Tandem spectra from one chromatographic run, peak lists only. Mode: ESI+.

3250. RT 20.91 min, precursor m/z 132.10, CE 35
85.89:100

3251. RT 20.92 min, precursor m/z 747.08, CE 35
246.84:27 283.90:25 310.07:57 404.13:36 483.95:44 502.31:45 565.83:22 605.99:100 627.30:49 727.71:64

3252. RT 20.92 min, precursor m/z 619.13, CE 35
196.05:26 357.87:100 427.21:6 437.80:25 456.80:8 473.27:6 538.12:12 538.76:96 600.41:6 601.17:45

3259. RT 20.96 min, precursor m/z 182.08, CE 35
135.96:25 164.93:100

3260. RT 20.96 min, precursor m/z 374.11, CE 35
135.84:5 164.97:9 182.01:100 328.04:5 338.11:3 356.01:11 357.18:4

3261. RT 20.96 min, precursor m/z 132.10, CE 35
85.88:100

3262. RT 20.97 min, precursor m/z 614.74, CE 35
182.43:14 355.11:23 356.08:35 385.06:15 423.00:25 467.24:14 483.70:29 484.69:26 485.29:100 486.11:48

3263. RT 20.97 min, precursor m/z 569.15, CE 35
196.03:11 326.98:6 340.19:5 357.82:100 406.78:6 437.68:16 488.22:26 488.93:32 522.36:5 548.55:7

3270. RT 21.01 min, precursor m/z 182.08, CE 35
135.94:25 164.89:100

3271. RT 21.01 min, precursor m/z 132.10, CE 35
85.85:100

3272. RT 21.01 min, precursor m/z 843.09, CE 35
328.10:24 367.31:54 471.97:35 601.80:27 618.10:100 661.87:79 680.32:30 710.97:76 753.08:23

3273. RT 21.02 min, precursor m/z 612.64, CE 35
355.13:45 420.06:19 461.93:17 480.67:16 483.24:23 484.18:100 548.61:16 550.30:18 594.30:54 595.25:53

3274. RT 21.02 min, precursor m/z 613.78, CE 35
355.11:67 356.17:6 382.99:5 421.19:5 432.76:7 482.17:4 484.21:100 485.06:12 592.68:6 595.11:20

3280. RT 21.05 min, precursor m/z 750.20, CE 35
355.26:36 361.21:49 551.05:61 569.05:63 608.05:62 618.13:27 619.08:34 651.81:53 683.89:100 696.27:22

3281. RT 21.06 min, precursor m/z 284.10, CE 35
151.92:100

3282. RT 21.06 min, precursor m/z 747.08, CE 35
283.96:31 298.53:100 385.04:58 410.33:34 502.59:87 565.23:80 605.64:54 607.22:45 617.27:81 664.29:54

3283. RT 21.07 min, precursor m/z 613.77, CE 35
355.17:38 356.16:4 387.28:3 432.10:5 433.04:5 484.23:100 485.13:6 570.04:4 595.30:18 596.26:7

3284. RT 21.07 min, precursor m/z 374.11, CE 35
135.99:7 164.91:17 182.02:100 198.95:6 226.42:6 227.13:15 259.04:9 337.97:7 356.09:21 357.29:6

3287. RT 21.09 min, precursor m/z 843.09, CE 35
284.27:100 617.91:21 696.34:55 714.07:29 768.45:53

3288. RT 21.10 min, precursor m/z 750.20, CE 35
286.96:68 386.10:35 503.26:21 617.66:100 620.22:33 624.86:29 633.87:30 683.83:87 729.62:30 732.35:52

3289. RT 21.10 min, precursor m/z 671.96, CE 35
283.34:12 307.17:30 479.96:13 481.34:100 482.23:22 540.83:16 542.05:16 568.45:11 572.86:21 608.54:28

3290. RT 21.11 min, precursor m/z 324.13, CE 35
131.94:14 268.12:100

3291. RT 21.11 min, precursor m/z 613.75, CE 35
265.12:6 355.03:58 356.05:9 432.02:5 466.40:10 482.05:8 484.18:100 485.18:19 595.44:21 596.22:6

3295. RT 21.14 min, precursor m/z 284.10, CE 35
151.93:100

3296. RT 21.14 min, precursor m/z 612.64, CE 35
355.16:57 420.05:21 429.52:11 431.01:18 477.87:12 480.88:35 484.18:100 550.04:12 576.04:12 594.02:10

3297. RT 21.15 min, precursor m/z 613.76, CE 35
355.13:63 356.25:5 409.18:9 431.41:4 432.04:8 466.10:9 484.10:100 485.31:5 539.47:3 595.19:25

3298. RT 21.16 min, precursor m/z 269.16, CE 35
109.97:14 137.93:5 155.94:8 223.08:7 251.10:100

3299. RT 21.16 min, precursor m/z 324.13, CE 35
131.97:11 212.06:3 268.12:100

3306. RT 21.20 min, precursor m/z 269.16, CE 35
109.89:16 138.01:4 155.96:8 223.10:8 251.07:100

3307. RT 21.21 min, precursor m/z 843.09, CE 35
465.99:28 662.02:100 762.70:73

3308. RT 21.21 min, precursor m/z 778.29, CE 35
264.83:13 305.24:19 306.82:18 322.82:14 364.81:41 401.83:14 496.17:19 628.11:100 678.04:20 759.96:29

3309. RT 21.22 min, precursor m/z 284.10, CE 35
151.88:100

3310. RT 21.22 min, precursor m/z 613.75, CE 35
355.14:55 356.17:7 467.15:5 484.21:100 485.25:5 595.23:21 596.35:10

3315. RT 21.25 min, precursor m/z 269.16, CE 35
109.90:15 137.82:5 155.96:9 223.10:9 251.06:100

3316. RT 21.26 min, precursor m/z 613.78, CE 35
355.11:75 356.16:10 409.09:9 466.22:4 484.11:100 485.18:11 595.19:21 596.19:5

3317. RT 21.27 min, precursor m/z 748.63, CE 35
374.51:27 522.98:76 527.51:33 541.12:32 545.24:100 554.14:46 581.25:43 584.72:32 664.43:34 674.05:94

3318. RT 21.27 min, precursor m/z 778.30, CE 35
254.96:52 265.07:51 286.80:30 307.09:33 364.85:100 402.87:24 420.04:23 496.90:35 596.98:42 628.11:63

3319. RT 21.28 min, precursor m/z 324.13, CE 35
131.95:11 268.11:100

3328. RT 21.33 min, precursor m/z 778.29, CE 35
255.06:62 286.86:16 306.92:28 322.86:22 324.95:33 364.72:68 460.69:21 628.22:100 718.13:16 760.02:32

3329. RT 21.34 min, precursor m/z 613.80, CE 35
355.08:70 356.15:6 466.12:4 484.12:100 485.21:13 595.19:21 596.23:3

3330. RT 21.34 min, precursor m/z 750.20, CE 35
523.05:53 568.69:20 621.06:52 649.08:25 652.04:97 685.32:100 687.10:22 705.73:20 714.42:25 715.63:36

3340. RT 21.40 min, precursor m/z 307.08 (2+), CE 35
129.89:83 131.89:13 242.70:29 269.58:38 275.52:45 298.60:91 355.08:100 409.16:11 484.12:61 538.23:13

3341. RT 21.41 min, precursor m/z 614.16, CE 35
355.09:41 356.15:47 467.19:4 484.09:31 485.10:100 539.18:4 596.25:29

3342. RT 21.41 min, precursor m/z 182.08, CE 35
135.93:24 164.90:100

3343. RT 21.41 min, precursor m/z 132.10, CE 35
85.87:100

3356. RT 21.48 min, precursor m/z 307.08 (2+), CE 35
129.88:100 242.53:30 269.62:37 275.63:51 298.53:87 355.11:97 409.11:15 484.11:71 485.20:10 538.16:19

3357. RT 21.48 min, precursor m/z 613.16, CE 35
355.07:46 356.06:52 467.15:6 484.17:32 485.10:100 539.25:3 596.22:25

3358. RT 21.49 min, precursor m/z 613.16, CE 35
355.16:20 356.08:15 357.13:71 411.13:4 468.26:5 484.17:10 485.24:31 486.11:100 540.24:4 597.16:24

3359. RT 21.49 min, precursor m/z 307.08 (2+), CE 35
129.87:98 242.65:22 269.53:31 275.64:54 298.63:92 355.08:100 356.08:14 484.11:68 485.19:12 538.20:18

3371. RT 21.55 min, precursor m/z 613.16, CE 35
355.16:51 356.07:51 410.12:3 467.19:6 484.16:36 485.17:100 539.17:3 595.49:4 596.20:24

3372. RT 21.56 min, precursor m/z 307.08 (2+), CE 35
129.88:99 242.66:31 269.68:34 275.63:49 298.61:89 355.07:100 356.17:13 409.15:11 484.12:54 538.15:17

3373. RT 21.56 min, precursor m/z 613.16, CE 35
355.14:26 356.11:29 357.09:73 468.27:7 484.15:21 485.16:59 486.13:100 540.19:4 596.11:11 597.26:27

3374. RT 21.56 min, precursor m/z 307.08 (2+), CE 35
129.88:73 242.92:21 270.16:35 276.15:47 299.24:100 355.09:31 356.05:39 357.08:25 484.21:18 485.13:35

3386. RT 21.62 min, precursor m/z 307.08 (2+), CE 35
129.89:100 242.62:36 269.63:40 275.63:49 298.64:87 355.09:90 356.05:12 484.11:65 485.08:12 538.18:12

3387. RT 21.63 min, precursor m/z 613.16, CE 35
355.09:22 356.09:21 357.06:67 411.07:4 468.14:5 484.11:14 485.15:35 486.07:100 596.27:9 597.14:23

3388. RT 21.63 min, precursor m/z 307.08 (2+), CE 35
129.89:100 242.92:29 270.00:31 275.98:44 299.21:100 355.08:41 356.06:45 357.05:40 485.18:48 486.09:24

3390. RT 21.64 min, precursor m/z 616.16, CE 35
355.04:4 356.32:11 357.09:43 358.16:52 469.20:5 485.28:10 486.24:40 487.11:100 541.12:3 598.12:32

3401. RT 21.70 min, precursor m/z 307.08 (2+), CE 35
129.89:99 242.92:31 270.13:43 275.96:39 299.20:100 355.08:39 356.00:52 357.17:29 485.12:44 486.18:21

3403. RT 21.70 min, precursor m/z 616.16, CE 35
355.18:9 356.08:11 357.06:51 358.17:56 469.24:4 485.22:13 486.14:44 487.11:100 541.21:4 598.18:36

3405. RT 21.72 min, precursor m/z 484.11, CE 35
355.09:100 409.12:4 466.10:3

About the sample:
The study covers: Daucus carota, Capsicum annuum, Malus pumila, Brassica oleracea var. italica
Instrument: LTQ-FT (Thermo Fisher Scientific)
Run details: isolate: KDRI2022_SE62_KP002; tissue: stalk and floret; organism: Brassica oleracea var. italica
Project: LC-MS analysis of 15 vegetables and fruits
